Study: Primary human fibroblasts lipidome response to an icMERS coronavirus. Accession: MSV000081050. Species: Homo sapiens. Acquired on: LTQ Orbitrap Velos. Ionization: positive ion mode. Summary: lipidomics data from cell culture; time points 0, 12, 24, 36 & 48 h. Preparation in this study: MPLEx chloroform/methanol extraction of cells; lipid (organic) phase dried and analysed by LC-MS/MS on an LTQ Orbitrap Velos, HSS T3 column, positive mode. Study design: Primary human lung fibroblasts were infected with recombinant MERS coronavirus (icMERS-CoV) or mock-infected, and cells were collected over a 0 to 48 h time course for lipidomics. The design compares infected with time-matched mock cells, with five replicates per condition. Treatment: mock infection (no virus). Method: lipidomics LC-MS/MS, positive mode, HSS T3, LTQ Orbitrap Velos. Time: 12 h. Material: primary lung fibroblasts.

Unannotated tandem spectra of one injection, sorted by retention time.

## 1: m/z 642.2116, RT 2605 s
- 193.1384 <8>
- 223.0669 <23>
- 269.7123 <12>
- 284.1705 <7>
- 341.0123 <9>
- 355.1115 <100>
- 371.1968 <89>
- 371.9760 <7>
- 445.2354 <36>
- 446.2403 <8>
- 457.4112 <8>
- 491.0505 <7>
- 541.2819 <8>
- 557.4276 <9>
- 564.5112 <8>
- 582.6388 <14>
- 593.2013 <89>
- 599.5259 <14>
- 607.4423 <10>
- 610.8799 <10>
- 624.5549 <55>
- 625.7753 <62>

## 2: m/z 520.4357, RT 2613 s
- 129.0311 <5>
- 191.0603 <6>
- 226.2701 <4>
- 237.0193 <5>
- 300.1859 <8>
- 350.3867 <4>
- 383.1137 <7>
- 391.4501 <4>
- 400.2794 <4>
- 401.1864 <5>
- 434.9963 <14>
- 439.3626 <7>
- 447.3936 <5>
- 448.2793 <4>
- 460.3211 <8>
- 461.3252 <5>
- 474.5161 <6>
- 475.6831 <6>
- 478.5579 <6>
- 489.7775 <9>
- 502.4321 <51>
- 503.4193 <100>

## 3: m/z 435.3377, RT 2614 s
- 99.0685 <15>
- 127.1688 <34>
- 128.0742 <26>
- 141.0113 <60>
- 142.1201 <51>
- 275.2999 <26>
- 276.1167 <51>
- 277.1979 <41>
- 289.1704 <18>
- 290.3071 <75>
- 291.2290 <100>
- 294.0547 <22>
- 295.1293 <20>
- 308.2893 <15>
- 320.9781 <22>
- 323.0425 <24>
- 375.4059 <37>
- 377.2878 <56>
- 389.3568 <14>
- 393.4549 <16>
- 417.4107 <98>
- 418.2625 <16>

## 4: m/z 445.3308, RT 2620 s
- 85.0719 <5>
- 99.0810 <4>
- 139.0148 <23>
- 141.0093 <15>
- 167.0307 <4>
- 255.1253 <3>
- 277.2080 <5>
- 287.1294 <10>
- 289.1117 <15>
- 305.1247 <14>
- 307.1296 <45>
- 341.0629 <4>
- 364.1407 <3>
- 385.2932 <4>
- 387.1818 <5>
- 389.4038 <6>
- 417.3189 <4>
- 427.4239 <28>
- 428.2859 <9>
- 429.1207 <100>
- 430.0923 <3>
- 436.8723 <9>

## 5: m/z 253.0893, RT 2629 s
- 108.8975 <3>
- 123.0079 <3>
- 127.0298 <4>
- 138.1802 <9>
- 141.1877 <3>
- 145.1059 <3>
- 165.2005 <3>
- 169.0313 <5>
- 175.0346 <20>
- 176.9967 <6>
- 182.0968 <3>
- 183.0550 <3>
- 193.1319 <22>
- 195.0504 <28>
- 196.8857 <10>
- 201.1523 <3>
- 205.0410 <5>
- 207.2076 <16>
- 208.0855 <5>
- 211.1275 <24>
- 217.1762 <12>
- 235.2229 <100>

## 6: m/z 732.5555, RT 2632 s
- 184.0044 <100>
- 403.3980 <2>
- 465.3250 <2>
- 494.3389 <3>
- 505.4237 <2>
- 525.6332 <2>
- 547.5421 <12>
- 618.4083 <2>
- 647.6593 <2>
- 672.0338 <2>
- 673.4884 <6>
- 674.6013 <3>
- 693.7563 <2>
- 714.7208 <12>
- 715.5527 <17>

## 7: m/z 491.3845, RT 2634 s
- 111.0684 <7>
- 167.1625 <6>
- 208.0025 <5>
- 267.2316 <8>
- 270.2649 <6>
- 308.1437 <7>
- 309.2668 <5>
- 363.4233 <5>
- 371.6743 <9>
- 377.4518 <9>
- 389.3144 <5>
- 406.0230 <9>
- 419.3683 <8>
- 427.2595 <7>
- 429.2484 <6>
- 433.4091 <17>
- 435.3021 <5>
- 446.4791 <22>
- 455.5233 <32>
- 461.8359 <5>
- 473.4770 <100>
- 474.4496 <19>

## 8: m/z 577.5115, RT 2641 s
- 123.1214 <8>
- 171.1219 <8>
- 247.2297 <10>
- 248.3102 <12>
- 265.2645 <53>
- 295.3412 <9>
- 322.6573 <14>
- 328.3221 <13>
- 440.0372 <12>
- 457.7727 <13>
- 473.4855 <10>
- 493.0009 <22>
- 503.3029 <15>
- 517.5595 <20>
- 518.8217 <15>
- 519.7189 <24>
- 541.4767 <13>
- 549.2556 <9>
- 559.4317 <75>
- 560.4994 <33>
- 561.4517 <8>
- 569.1075 <100>

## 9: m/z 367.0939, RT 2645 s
- 95.0853 <20>
- 103.9520 <13>
- 127.9141 <13>
- 128.9534 <12>
- 221.0069 <13>
- 255.1014 <29>
- 257.1527 <13>
- 284.2951 <100>
- 311.1650 <82>
- 336.8179 <12>
- 339.2311 <53>

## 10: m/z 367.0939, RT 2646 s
- 137.0444 <4>
- 181.0757 <4>
- 239.1809 <4>
- 255.1373 <12>
- 271.3157 <3>
- 275.2669 <4>
- 280.2818 <4>
- 283.1323 <4>
- 284.3044 <10>
- 295.2839 <5>
- 307.2224 <12>
- 308.9619 <86>
- 311.1700 <40>
- 321.7348 <4>
- 323.2575 <3>
- 325.2335 <12>
- 331.3369 <21>
- 339.1916 <28>
- 340.1286 <24>
- 348.7414 <7>
- 349.4000 <100>
- 350.3196 <6>

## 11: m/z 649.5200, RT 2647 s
- 142.9920 <17>
- 157.0351 <16>
- 159.1257 <14>
- 169.0703 <11>
- 173.0975 <23>
- 177.1148 <15>
- 199.0608 <19>
- 265.2090 <20>
- 293.2591 <33>
- 339.2798 <100>
- 363.2438 <17>
- 383.2664 <13>
- 455.4587 <21>
- 465.4190 <10>
- 532.2198 <15>
- 557.6672 <11>
- 589.5143 <37>
- 591.3705 <16>
- 593.4153 <19>
- 608.1958 <11>
- 631.4975 <77>
- 632.4263 <34>

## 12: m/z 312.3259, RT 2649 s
- 109.1012 <4>
- 118.0367 <10>
- 123.1447 <7>
- 181.1521 <7>
- 227.2207 <7>
- 228.0215 <8>
- 231.1707 <3>
- 237.2899 <4>
- 239.2751 <4>
- 239.9393 <7>
- 252.1981 <6>
- 253.2035 <6>
- 255.1277 <10>
- 259.8365 <5>
- 272.0609 <4>
- 276.0435 <6>
- 277.0362 <9>
- 284.2566 <4>
- 285.7885 <4>
- 291.1760 <5>
- 295.1445 <12>
- 312.3217 <100>

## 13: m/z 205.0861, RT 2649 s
- 102.0607 <19>
- 108.1252 <21>
- 126.1669 <23>
- 164.9196 <58>
- 187.1512 <21>
- 187.9238 <100>
- 188.2012 <22>

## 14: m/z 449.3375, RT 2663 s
- 85.1027 <5>
- 141.1259 <5>
- 165.0433 <5>
- 207.1755 <6>
- 225.1932 <8>
- 287.3185 <5>
- 290.2837 <8>
- 295.2788 <6>
- 308.1479 <10>
- 309.2725 <12>
- 352.3631 <5>
- 375.3565 <7>
- 389.3852 <13>
- 391.3993 <11>
- 403.4283 <6>
- 405.2162 <12>
- 407.4753 <6>
- 408.2265 <5>
- 431.4942 <100>
- 432.4830 <7>
- 433.3618 <5>
- 440.5076 <6>

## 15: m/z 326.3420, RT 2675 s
- 117.0565 <6>
- 123.0934 <7>
- 175.0160 <9>
- 178.1679 <6>
- 179.1816 <5>
- 200.1055 <8>
- 222.0740 <8>
- 240.8987 <11>
- 250.9193 <100>
- 254.0548 <6>
- 266.1338 <21>
- 267.2032 <10>
- 269.1349 <9>
- 271.9532 <6>
- 281.1323 <5>
- 282.0195 <7>
- 285.1678 <5>
- 286.2040 <4>
- 291.3643 <11>
- 308.2197 <41>
- 309.3237 <25>
- 318.2686 <6>

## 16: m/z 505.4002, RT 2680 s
- 193.1208 <9>
- 213.1263 <8>
- 220.1941 <12>
- 233.0705 <7>
- 324.3452 <6>
- 345.3468 <6>
- 361.2531 <7>
- 395.3137 <10>
- 417.3099 <18>
- 420.0224 <7>
- 427.3756 <6>
- 429.4370 <17>
- 439.6938 <7>
- 442.9091 <11>
- 445.2904 <26>
- 460.9920 <10>
- 469.4737 <12>
- 487.4083 <100>
- 488.4219 <55>
- 489.4775 <12>
- 494.0375 <7>
- 497.3690 <20>

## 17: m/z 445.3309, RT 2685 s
- 81.0314 <3>
- 85.1136 <8>
- 123.0166 <3>
- 139.0772 <45>
- 141.0690 <27>
- 161.0588 <3>
- 189.1408 <12>
- 207.1426 <3>
- 287.0716 <25>
- 289.0087 <31>
- 303.0184 <2>
- 305.1842 <9>
- 307.1472 <52>
- 314.2444 <2>
- 341.3732 <4>
- 361.2316 <2>
- 385.2714 <4>
- 387.3098 <6>
- 403.2456 <5>
- 427.4585 <14>
- 429.0308 <100>
- 439.7144 <3>

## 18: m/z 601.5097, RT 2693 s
- 203.1793 <4>
- 269.2525 <6>
- 270.2971 <8>
- 287.1602 <4>
- 311.2703 <4>
- 313.2412 <74>
- 314.3197 <100>
- 315.3098 <64>
- 345.3240 <4>
- 363.1162 <4>
- 443.3831 <3>
- 453.3713 <3>
- 469.5750 <4>
- 518.9683 <3>
- 539.2609 <3>
- 541.3910 <6>
- 556.2728 <5>
- 557.1526 <6>
- 565.6303 <4>
- 583.4677 <22>
- 584.4402 <22>
- 592.9643 <12>

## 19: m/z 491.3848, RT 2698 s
- 123.1297 <31>
- 251.1297 <15>
- 271.2055 <19>
- 319.2823 <26>
- 321.3949 <19>
- 372.3609 <13>
- 375.3654 <21>
- 403.3297 <29>
- 421.4274 <14>
- 428.3288 <30>
- 429.3968 <36>
- 432.3198 <13>
- 433.5099 <30>
- 445.4451 <41>
- 446.4014 <100>
- 447.3147 <14>
- 459.4593 <15>
- 468.9514 <24>
- 472.5199 <17>
- 474.4117 <59>
- 475.4701 <31>
- 483.2840 <59>

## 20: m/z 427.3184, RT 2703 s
- 128.9975 <15>
- 141.0565 <4>
- 165.1957 <3>
- 177.0701 <3>
- 185.1606 <5>
- 203.0862 <7>
- 207.1682 <4>
- 251.2143 <4>
- 269.1911 <100>
- 287.1576 <17>
- 301.3078 <5>
- 307.2384 <3>
- 315.3448 <15>
- 324.3546 <6>
- 327.1588 <3>
- 339.1506 <3>
- 343.2596 <9>
- 367.2526 <10>
- 369.3084 <7>
- 371.2962 <6>
- 409.3666 <34>
- 410.4413 <18>

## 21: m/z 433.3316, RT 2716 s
- 85.0490 <27>
- 99.1269 <14>
- 127.0670 <47>
- 141.0417 <51>
- 148.9371 <55>
- 275.0831 <100>
- 289.1011 <95>
- 293.1873 <17>
- 307.1916 <18>
- 320.9481 <6>
- 323.0182 <7>
- 415.3302 <11>
- 416.3881 <3>

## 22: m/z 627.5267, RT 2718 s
- 203.2352 <3>
- 204.2530 <3>
- 212.9701 <2>
- 265.2153 <3>
- 269.1977 <3>
- 270.1884 <4>
- 271.2285 <5>
- 315.0906 <4>
- 339.2883 <50>
- 340.2792 <100>
- 341.2750 <63>
- 342.2111 <2>
- 394.3744 <3>
- 569.5340 <5>
- 609.4988 <9>
- 610.4794 <4>

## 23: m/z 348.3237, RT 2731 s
- 86.0155 <7>
- 118.0419 <13>
- 152.9697 <10>
- 168.0838 <30>
- 180.2275 <16>
- 192.0001 <20>
- 215.1754 <9>
- 224.2724 <19>
- 230.2530 <23>
- 236.1679 <20>
- 246.2660 <25>
- 246.9880 <10>
- 259.1130 <6>
- 270.1843 <16>
- 284.2437 <9>
- 285.2413 <12>
- 289.1380 <18>
- 290.9964 <8>
- 303.3515 <23>
- 330.3348 <100>
- 331.2370 <64>
- 340.1972 <15>

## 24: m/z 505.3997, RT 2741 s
- 125.1444 <5>
- 167.2176 <8>
- 273.2182 <6>
- 349.4314 <5>
- 371.8347 <5>
- 379.3098 <6>
- 381.2627 <5>
- 407.3660 <5>
- 411.4107 <5>
- 416.1680 <5>
- 441.4872 <5>
- 445.4797 <13>
- 447.3898 <10>
- 449.4511 <7>
- 459.6886 <5>
- 477.4993 <5>
- 486.3300 <11>
- 487.4766 <100>
- 488.4239 <5>
- 489.2311 <7>
- 496.8651 <24>
- 497.5590 <6>

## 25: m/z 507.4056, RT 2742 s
- 132.1249 <5>
- 224.2033 <4>
- 241.0529 <5>
- 241.9775 <4>
- 243.0674 <8>
- 253.1534 <7>
- 255.2724 <4>
- 271.1323 <11>
- 353.4215 <4>
- 377.3620 <5>
- 385.2688 <5>
- 447.3966 <13>
- 448.4146 <9>
- 449.4120 <9>
- 450.1518 <3>
- 461.5507 <12>
- 471.5258 <9>
- 477.4005 <5>
- 489.4421 <100>
- 490.5232 <13>
- 495.5432 <7>
- 499.3822 <12>

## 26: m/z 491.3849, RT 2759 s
- 133.0310 <5>
- 221.2742 <4>
- 223.2850 <6>
- 233.2144 <3>
- 269.1893 <7>
- 270.2088 <5>
- 285.1899 <4>
- 297.1810 <7>
- 349.3271 <3>
- 369.4326 <4>
- 371.7407 <7>
- 391.3250 <4>
- 431.5164 <13>
- 433.6893 <9>
- 435.3795 <4>
- 445.5459 <9>
- 446.3759 <15>
- 456.5062 <3>
- 459.5002 <5>
- 473.5450 <100>
- 474.4364 <27>
- 483.2409 <9>

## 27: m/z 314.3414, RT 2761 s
- 85.0003 <4>
- 117.1381 <7>
- 147.0348 <5>
- 157.0911 <8>
- 167.1971 <8>
- 172.1705 <4>
- 173.0934 <5>
- 205.1682 <8>
- 214.1613 <4>
- 238.1670 <5>
- 240.2913 <13>
- 241.0918 <4>
- 253.0966 <5>
- 255.2365 <8>
- 255.9444 <8>
- 268.1885 <9>
- 269.2190 <25>
- 272.3058 <18>
- 279.2611 <5>
- 284.0969 <3>
- 285.2375 <8>
- 297.3595 <100>

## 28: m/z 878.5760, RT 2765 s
- 283.3504 <9>
- 287.0543 <74>
- 528.5578 <7>
- 554.5817 <8>
- 609.3898 <10>
- 624.2870 <7>
- 637.6289 <7>
- 679.8221 <8>
- 691.5070 <7>
- 719.7112 <13>
- 760.7264 <12>
- 763.5815 <7>
- 779.5076 <8>
- 791.5889 <100>
- 792.5449 <31>
- 794.4807 <10>
- 816.5663 <13>
- 819.7885 <7>
- 826.3945 <10>
- 860.8601 <14>
- 861.6970 <9>
- 878.5844 <35>

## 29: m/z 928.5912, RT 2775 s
- 268.9979 <3>
- 286.9894 <100>
- 329.8386 <3>
- 485.3017 <3>
- 572.7543 <5>
- 625.3745 <3>
- 647.5453 <8>
- 665.6792 <10>
- 698.8591 <3>
- 753.6379 <2>
- 841.6941 <2>
- 843.7188 <3>
- 868.7401 <3>
- 869.5793 <4>
- 870.4990 <3>
- 907.6119 <3>
- 911.5759 <8>
- 928.6013 <5>

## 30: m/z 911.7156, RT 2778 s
- 285.0558 <2>
- 295.3489 <3>
- 339.3538 <3>
- 369.3024 <10>
- 581.1625 <4>
- 623.6437 <3>
- 651.6584 <100>
- 652.8165 <5>
- 669.6860 <3>
- 824.8502 <4>
- 826.0117 <7>
- 826.6463 <12>
- 827.5209 <9>
- 851.8060 <4>
- 854.7556 <3>
- 893.7887 <10>

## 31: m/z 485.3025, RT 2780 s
- 261.2097 <16>
- 275.2960 <6>
- 301.2351 <8>
- 311.1379 <10>
- 312.1972 <7>
- 315.3445 <8>
- 347.1702 <12>
- 353.2892 <7>
- 359.1295 <11>
- 397.3798 <6>
- 400.2533 <11>
- 401.1865 <9>
- 414.2585 <11>
- 421.4068 <6>
- 425.3986 <13>
- 427.3783 <19>
- 429.4111 <19>
- 440.7545 <7>
- 450.4611 <29>
- 467.4900 <100>
- 468.4987 <49>
- 477.0258 <24>

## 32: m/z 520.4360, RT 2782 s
- 251.1924 <4>
- 261.2834 <6>
- 262.1348 <3>
- 325.6521 <3>
- 408.2719 <3>
- 420.3708 <4>
- 439.2940 <4>
- 447.4438 <16>
- 454.8796 <5>
- 457.6719 <5>
- 461.4565 <7>
- 462.4141 <6>
- 464.9475 <5>
- 477.4634 <4>
- 478.4442 <6>
- 484.5312 <6>
- 485.5026 <10>
- 491.3474 <5>
- 494.0522 <4>
- 502.8965 <70>
- 503.5433 <100>
- 504.3713 <6>

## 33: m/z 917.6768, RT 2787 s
- 287.0707 <5>
- 469.3954 <58>
- 470.4075 <100>
- 471.4059 <50>
- 832.5917 <3>

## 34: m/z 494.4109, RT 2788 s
- 123.1376 <10>
- 139.1786 <8>
- 149.0224 <13>
- 151.1981 <8>
- 178.9417 <7>
- 193.7935 <8>
- 201.7877 <9>
- 280.9181 <10>
- 319.1595 <9>
- 363.1767 <11>
- 383.1398 <29>
- 439.2033 <100>
- 455.8814 <9>

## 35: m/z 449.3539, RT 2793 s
- 83.0409 <4>
- 85.0549 <35>
- 99.0237 <24>
- 100.0824 <18>
- 101.0255 <3>
- 141.0184 <100>
- 142.0626 <76>
- 143.0413 <23>
- 149.0381 <4>
- 150.0262 <3>
- 289.1074 <40>
- 290.1508 <90>
- 291.1126 <83>
- 307.1652 <10>
- 308.1664 <39>
- 309.2018 <45>
- 391.4569 <2>
- 413.3182 <2>
- 431.4367 <13>

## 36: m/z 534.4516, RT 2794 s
- 171.0577 <24>
- 334.1944 <7>
- 355.3927 <8>
- 376.3796 <10>
- 395.2341 <8>
- 447.4688 <34>
- 449.9242 <8>
- 452.3424 <15>
- 458.2138 <8>
- 461.3556 <8>
- 473.4315 <11>
- 474.3239 <30>
- 476.4348 <31>
- 478.4974 <10>
- 493.4636 <8>
- 498.5049 <8>
- 499.4355 <13>
- 503.8245 <10>
- 508.8894 <8>
- 516.5003 <100>
- 517.5382 <96>
- 525.8487 <39>

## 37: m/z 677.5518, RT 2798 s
- 184.0736 <100>
- 185.0771 <29>
- 186.0778 <12>

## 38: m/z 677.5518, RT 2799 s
- 184.0394 <100>
- 185.0406 <32>
- 186.0376 <16>
- 621.6921 <2>
- 659.6548 <16>

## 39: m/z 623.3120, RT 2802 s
- 249.3051 <3>
- 267.2549 <76>
- 322.0595 <53>
- 563.3230 <4>
- 587.5386 <2>
- 603.7799 <5>
- 604.7162 <7>
- 605.7584 <33>
- 606.3882 <100>

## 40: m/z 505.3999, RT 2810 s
- 122.9954 <7>
- 149.0800 <6>
- 222.1494 <10>
- 227.0428 <24>
- 237.0021 <4>
- 251.2176 <10>
- 255.0537 <4>
- 299.1458 <5>
- 331.1854 <6>
- 333.4120 <5>
- 375.4281 <10>
- 408.9988 <9>
- 417.2764 <13>
- 420.4349 <12>
- 432.1791 <8>
- 446.3164 <3>
- 447.3561 <37>
- 457.3781 <20>
- 487.5144 <100>
- 488.4770 <8>
- 496.7699 <87>
- 497.8535 <54>

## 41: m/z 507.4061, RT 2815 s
- 225.0474 <12>
- 253.1387 <5>
- 273.1574 <3>
- 279.2396 <3>
- 312.2901 <3>
- 329.3492 <5>
- 337.3651 <6>
- 339.4138 <4>
- 385.0832 <4>
- 411.3211 <4>
- 419.4645 <3>
- 433.0334 <3>
- 435.3999 <3>
- 447.4861 <18>
- 448.4592 <15>
- 449.4871 <3>
- 451.4938 <5>
- 462.5559 <7>
- 465.2877 <3>
- 471.5383 <10>
- 489.5426 <100>
- 490.2855 <13>

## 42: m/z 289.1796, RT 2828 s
- 88.1022 <8>
- 95.0989 <16>
- 106.0070 <100>
- 107.0639 <9>
- 125.0280 <4>
- 133.0018 <8>
- 161.1975 <9>
- 179.1268 <11>
- 193.0092 <9>
- 197.0125 <4>
- 205.9412 <6>
- 208.1037 <19>
- 227.0448 <27>
- 228.1659 <39>
- 229.0593 <36>
- 230.1233 <15>
- 232.1555 <12>
- 233.2768 <6>
- 247.1255 <20>
- 257.1989 <7>
- 271.1652 <81>
- 271.9204 <4>

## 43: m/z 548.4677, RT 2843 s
- 237.1584 <5>
- 264.3015 <69>
- 270.3037 <4>
- 284.3278 <4>
- 295.2820 <4>
- 348.3820 <4>
- 356.8111 <5>
- 439.3515 <4>
- 451.3337 <3>
- 488.3255 <13>
- 489.2340 <5>
- 490.4260 <8>
- 493.4422 <8>
- 503.0178 <6>
- 512.7606 <8>
- 518.6259 <11>
- 530.5490 <100>
- 531.6137 <19>
- 532.5002 <6>
- 537.1384 <7>
- 539.9302 <19>
- 540.5820 <6>

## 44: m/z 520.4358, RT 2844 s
- 209.1750 <5>
- 328.3334 <5>
- 359.2454 <5>
- 404.1144 <9>
- 419.5059 <8>
- 424.8604 <11>
- 432.5009 <5>
- 435.4920 <5>
- 447.3989 <30>
- 457.3127 <4>
- 460.4168 <8>
- 461.5369 <11>
- 462.3080 <7>
- 464.4653 <13>
- 475.5374 <5>
- 485.2635 <7>
- 488.5281 <6>
- 492.6769 <9>
- 502.4979 <71>
- 503.4172 <100>
- 511.8034 <17>
- 512.5156 <11>

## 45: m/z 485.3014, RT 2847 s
- 123.0462 <6>
- 177.0816 <6>
- 291.3585 <8>
- 339.4173 <7>
- 357.2305 <11>
- 399.1270 <6>
- 400.1454 <6>
- 409.4913 <6>
- 410.7825 <8>
- 422.4854 <6>
- 424.8598 <10>
- 425.5046 <24>
- 426.4587 <9>
- 427.3653 <14>
- 439.5359 <10>
- 440.5354 <18>
- 441.4593 <11>
- 449.5295 <16>
- 467.4911 <100>
- 468.4766 <46>
- 469.3805 <7>
- 477.1981 <6>

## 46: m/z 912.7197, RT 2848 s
- 227.1308 <6>
- 282.9765 <13>
- 284.0022 <8>
- 285.0515 <13>
- 470.4458 <7>
- 630.7649 <9>
- 649.6240 <6>
- 650.7051 <8>
- 651.8712 <23>
- 652.7728 <100>
- 653.6865 <10>
- 726.8040 <6>
- 733.6254 <6>
- 825.7299 <22>
- 826.8892 <7>
- 827.7227 <8>
- 828.5635 <22>
- 849.6254 <8>
- 850.3850 <6>
- 853.6116 <14>
- 879.2278 <7>
- 895.8609 <7>

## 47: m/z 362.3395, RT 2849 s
- 95.8871 <20>
- 132.0538 <38>
- 135.0282 <18>
- 185.0942 <19>
- 192.9888 <19>
- 215.1583 <17>
- 227.0067 <24>
- 231.2866 <78>
- 247.2067 <19>
- 251.2537 <28>
- 258.1186 <20>
- 261.1661 <30>
- 280.1758 <19>
- 281.2745 <47>
- 293.3653 <17>
- 305.1714 <26>
- 307.0810 <30>
- 320.2575 <62>
- 321.0144 <19>
- 334.3329 <56>
- 344.3683 <100>
- 345.2367 <81>

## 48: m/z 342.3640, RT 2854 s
- 282.3131 <100>
- 324.3074 <6>
- 325.1434 <3>

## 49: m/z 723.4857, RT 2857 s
- 101.9218 <6>
- 104.0579 <5>
- 146.9816 <17>
- 147.9762 <7>
- 183.0010 <6>
- 184.0735 <68>
- 197.0030 <5>
- 322.2049 <6>
- 351.3898 <6>
- 419.9045 <7>
- 487.1480 <6>
- 520.1443 <7>
- 540.4748 <100>
- 615.1016 <5>
- 624.3261 <6>
- 630.5651 <6>
- 664.4684 <30>

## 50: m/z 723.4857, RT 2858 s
- 183.9928 <5>
- 364.4419 <2>
- 485.4573 <2>
- 537.6643 <4>
- 538.6591 <12>
- 540.6082 <6>
- 541.6505 <10>
- 561.0508 <2>
- 577.7942 <2>
- 599.6063 <15>
- 603.8275 <2>
- 625.5959 <12>
- 647.7592 <3>
- 663.8615 <8>
- 664.6028 <100>
- 665.6086 <47>
- 704.7841 <3>
- 705.7352 <12>
- 706.6953 <4>

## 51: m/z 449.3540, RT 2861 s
- 85.0371 <23>
- 86.0522 <9>
- 99.0622 <16>
- 100.0549 <9>
- 141.0814 <74>
- 142.0995 <56>
- 143.0691 <14>
- 148.9969 <6>
- 149.9935 <5>
- 151.0837 <2>
- 289.1698 <35>
- 290.1627 <92>
- 291.1527 <100>
- 307.1976 <5>
- 308.3073 <16>
- 309.2168 <18>
- 389.3304 <3>
- 431.4584 <13>

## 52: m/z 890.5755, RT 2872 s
- 184.0487 <26>
- 287.0709 <95>
- 288.0518 <67>
- 449.2803 <15>
- 471.3681 <22>
- 585.6596 <24>
- 717.8058 <32>
- 730.7151 <14>
- 803.6772 <75>
- 805.6129 <22>
- 808.5462 <37>
- 813.4350 <22>
- 828.5657 <17>
- 830.0323 <33>
- 831.6590 <100>
- 833.3972 <19>
- 834.1737 <14>
- 845.7211 <17>
- 847.7275 <14>
- 858.8386 <19>
- 872.8902 <68>
- 873.6467 <25>

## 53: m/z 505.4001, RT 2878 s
- 165.1082 <4>
- 204.1067 <5>
- 265.3211 <7>
- 281.2369 <9>
- 299.2365 <7>
- 377.4138 <6>
- 379.3264 <4>
- 387.3416 <7>
- 407.4196 <10>
- 420.4597 <3>
- 429.5051 <6>
- 443.5047 <14>
- 445.5400 <18>
- 446.4034 <4>
- 462.3001 <4>
- 469.5342 <7>
- 473.4266 <6>
- 487.5487 <100>
- 488.4738 <24>
- 489.3358 <5>
- 490.2850 <8>
- 497.2178 <26>

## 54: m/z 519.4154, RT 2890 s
- 153.1398 <4>
- 193.0879 <5>
- 247.2946 <5>
- 357.3323 <4>
- 370.2890 <5>
- 377.3374 <7>
- 402.3254 <4>
- 413.6603 <5>
- 419.3995 <7>
- 438.2403 <4>
- 443.3708 <4>
- 445.4164 <5>
- 459.4150 <17>
- 463.3871 <49>
- 464.1711 <4>
- 473.5041 <4>
- 475.3616 <4>
- 477.6721 <5>
- 483.4741 <15>
- 501.5222 <100>
- 502.5478 <18>
- 510.7373 <19>

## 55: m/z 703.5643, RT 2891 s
- 184.0120 <100>
- 184.9943 <28>
- 186.0217 <10>
- 685.6804 <15>

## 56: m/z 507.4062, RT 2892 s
- 132.1212 <4>
- 165.0405 <3>
- 377.4113 <3>
- 433.4362 <3>
- 447.3531 <4>
- 452.5074 <2>
- 461.4298 <20>
- 462.4212 <100>
- 489.5174 <58>
- 490.5413 <14>

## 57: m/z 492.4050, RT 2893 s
- 103.9124 <3>
- 129.0429 <3>
- 149.0234 <39>
- 236.2375 <31>
- 252.2683 <10>
- 254.2480 <5>
- 264.2686 <100>
- 270.2437 <9>
- 282.2796 <22>
- 286.0084 <3>
- 296.7633 <3>
- 313.0412 <3>
- 367.9892 <3>
- 378.6994 <3>
- 381.1862 <4>
- 474.4677 <7>
- 492.4100 <9>

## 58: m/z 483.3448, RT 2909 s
- 243.2494 <10>
- 267.2304 <10>
- 313.2624 <9>
- 329.2433 <100>
- 330.2230 <13>
- 341.2731 <11>
- 343.2468 <53>
- 344.2972 <11>
- 398.1831 <9>
- 405.3382 <8>
- 421.4042 <8>
- 423.3831 <10>
- 425.3391 <9>
- 427.2754 <18>
- 428.2065 <12>
- 438.4090 <15>
- 441.4163 <15>
- 464.4432 <19>
- 465.4267 <83>
- 466.3730 <94>
- 472.2877 <11>
- 475.1369 <36>

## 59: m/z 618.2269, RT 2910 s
- 160.8235 <3>
- 239.7447 <3>
- 341.3886 <3>
- 364.1420 <3>
- 422.8517 <3>
- 470.2027 <3>
- 529.3796 <3>
- 529.4424 <3>
- 618.2277 <100>

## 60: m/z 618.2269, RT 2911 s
- 361.2159 <16>
- 426.1967 <10>
- 477.5028 <9>
- 487.7907 <9>
- 502.4450 <11>
- 535.3966 <13>
- 542.5635 <13>
- 551.6296 <8>
- 555.6476 <12>
- 556.5940 <10>
- 557.6577 <26>
- 558.5719 <25>
- 559.5092 <26>
- 560.4754 <10>
- 571.7344 <9>
- 574.8979 <13>
- 585.7928 <10>
- 588.3370 <10>
- 599.6318 <65>
- 600.4991 <100>
- 601.4360 <44>
- 609.5837 <20>

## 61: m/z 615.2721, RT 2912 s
- 239.1220 <26>
- 240.1461 <9>
- 241.2631 <7>
- 340.0144 <5>
- 340.9732 <3>
- 341.9503 <11>
- 596.2679 <3>
- 598.1298 <100>

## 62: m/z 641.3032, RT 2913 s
- 354.3596 <52>
- 361.3951 <18>
- 423.9282 <15>
- 467.4012 <19>
- 470.0290 <9>
- 509.3823 <13>
- 511.3882 <10>
- 525.3564 <12>
- 538.5969 <16>
- 548.2888 <14>
- 557.5786 <10>
- 570.6024 <17>
- 581.5327 <10>
- 583.5235 <26>
- 584.5240 <13>
- 585.3538 <15>
- 588.6092 <18>
- 589.6235 <15>
- 596.4695 <29>
- 622.7468 <26>
- 623.6162 <100>
- 624.5455 <62>

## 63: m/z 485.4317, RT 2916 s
- 251.0338 <10>
- 293.1987 <10>
- 329.2404 <7>
- 330.3894 <12>
- 345.2151 <10>
- 347.3849 <10>
- 355.0312 <9>
- 371.2668 <9>
- 387.2426 <9>
- 399.9272 <14>
- 419.4446 <10>
- 426.3667 <12>
- 427.3979 <19>
- 429.3506 <100>
- 430.3813 <19>
- 439.3521 <16>
- 441.6642 <10>
- 451.5087 <9>
- 466.7086 <15>
- 467.4757 <89>
- 468.4013 <47>
- 477.1188 <17>
